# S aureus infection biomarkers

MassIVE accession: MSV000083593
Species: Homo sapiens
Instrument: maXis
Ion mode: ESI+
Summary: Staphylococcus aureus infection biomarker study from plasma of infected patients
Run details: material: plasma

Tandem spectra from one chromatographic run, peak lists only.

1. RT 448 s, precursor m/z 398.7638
30-100%	184.073; 337.207
5-30%	86.099; 124.999; 151.076; 163.016; 181.026; 216.987; 264.266; 311.289; 313.206; 319.194; 320.193; 323.186; 331.215; 338.211; 339.214; 355.210
0-5%	169.080; 204.975; 216.954; 295.202

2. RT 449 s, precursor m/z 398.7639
30-100%	337.206
5-30%	86.098; 125.001; 163.016; 181.028; 184.073; 185.075; 216.978; 264.268; 313.206; 319.196; 331.215; 338.207; 339.223; 355.214
0-5%	115.967; 123.085; 198.969; 262.260; 320.177; 339.194; 356.216

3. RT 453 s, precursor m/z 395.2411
30-100%	184.073; 393.227; 395.241
5-30%	125.000; 185.079; 250.259; 262.243; 264.269; 303.184; 317.182; 337.204; 339.182
0-5%	161.096; 285.178; 304.184; 311.949; 337.169

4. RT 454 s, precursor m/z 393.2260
30-100%	184.073
5-30%	98.987; 125.001; 184.040; 185.060; 236.235; 262.253; 264.268; 265.275; 303.185; 393.226
0-5%	97.103; 135.112; 250.253; 263.259

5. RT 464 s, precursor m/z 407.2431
30-100%	184.074; 407.243
5-30%	86.097; 125.000; 142.978; 157.016; 163.016; 166.997; 174.989; 189.007; 201.010; 262.254; 264.269; 334.165; 335.168; 351.174; 352.183
0-5%	153.023; 166.068; 181.026; 185.075; 191.002

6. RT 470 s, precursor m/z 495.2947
30-100%	184.073; 495.295
5-30%	104.103; 198.111; 307.108; 441.221; 493.282
0-5%	135.117; 140.067; 185.074; 313.273

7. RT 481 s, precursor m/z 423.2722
30-100%	184.074; 423.271
5-30%	98.969; 123.114; 124.998; 163.012; 171.002; 176.002; 180.959; 183.044; 185.078; 258.004; 264.269; 343.195; 361.205; 367.199
0-5%	205.028

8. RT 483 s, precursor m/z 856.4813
30-100%	147.047; 184.074; 191.076; 225.047
5-30%	133.086; 145.068; 147.101; 148.056; 165.058; 185.078; 189.098; 192.071; 195.048; 235.100; 284.000; 285.011; 293.195; 313.121; 355.072; 356.071; 478.324; 575.501

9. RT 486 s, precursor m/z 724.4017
30-100%	147.047; 184.073; 542.496; 666.484
5-30%	103.072; 133.085; 143.108; 145.070; 146.982; 149.050; 165.057; 177.114; 185.076; 189.099; 191.073; 195.046; 221.140; 225.043; 226.039; 543.496; 544.493; 667.489

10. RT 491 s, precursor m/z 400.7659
30-100%	184.074
5-30%	98.985; 118.964; 125.003; 163.012; 184.041; 185.069; 228.053; 250.056; 264.270; 337.205; 339.223; 357.236
0-5%	81.072; 86.097; 94.063; 104.998; 132.996; 164.145; 193.986; 263.257; 353.936

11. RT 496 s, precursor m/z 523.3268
30-100%	523.326
5-30%	184.074; 467.263; 521.310
0-5%	95.084; 104.109; 125.001; 135.115; 167.072; 197.082; 251.126; 252.129; 337.204; 393.189; 465.248; 466.251; 468.272; 478.321; 521.240

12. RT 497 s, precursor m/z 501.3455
30-100%	149.060; 167.071; 195.066; 223.061; 251.129
5-30%	121.064; 150.062; 151.075; 168.077; 169.050; 169.087; 177.056; 193.049; 196.070; 197.082; 213.076; 221.045; 223.134; 239.056; 241.071; 252.131; 499.301
